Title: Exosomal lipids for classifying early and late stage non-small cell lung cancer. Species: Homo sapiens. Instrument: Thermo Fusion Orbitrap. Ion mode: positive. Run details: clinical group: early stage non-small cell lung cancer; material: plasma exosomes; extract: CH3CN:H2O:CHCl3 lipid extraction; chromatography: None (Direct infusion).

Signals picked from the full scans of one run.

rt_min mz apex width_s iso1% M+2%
0.87 828.713 4.4e4 92 - -
0.96 300.202 3.3e5 22 - -
0.96 907.772 1.4e5 22 - -
1.05 848.770 6.8e5 43 - -
1.05 287.222 3.9e4 48 - -
1.32 300.202 2.9e5 22 - -
1.32 560.328 2.3e5 102 - -
1.32 504.858 6.8e4 75 - -
1.32 562.343 6.4e4 75 - -
1.32 926.817 6.1e4 92 - -
1.41 294.939 1.1e5 86 - -
1.41 572.845 7.7e4 92 - -
1.41 614.818 6.0e4 92 - -
1.41 694.832 5.5e4 65 - -
1.41 546.831 5.5e4 75 - -
1.41 422.882 5.0e4 59 - -
1.41 372.105 3.9e4 38 - -
1.50 760.822 9.6e4 92 - -
1.50 838.838 7.9e4 75 - -
1.50 692.406 7.9e4 92 - -
1.50 696.577 3.9e4 38 - -
1.59 1196.824 4.3e4 43 - -
1.59 849.694 4.1e4 81 - -
1.67 634.876 3.5e5 86 - -
1.67 300.202 2.8e5 22 - -
1.67 702.864 2.5e5 86 - -
1.67 770.851 1.2e5 81 - -
1.67 640.833 6.6e4 75 - -
1.67 682.806 5.2e4 43 - -
1.67 708.820 4.6e4 59 - -
1.67 437.186 4.3e4 65 - -
1.67 861.774 4.3e4 70 - -
1.76 898.786 6.4e5 43 - -
1.76 881.757 2.5e5 102 - -
1.76 812.615 9.5e4 59 - -
1.76 605.402 5.4e4 38 - -
1.76 670.641 5.0e4 81 - -
1.76 902.729 4.9e4 86 - -
1.76 282.279 4.6e4 81 - -
1.76 732.554 3.9e4 38 - -
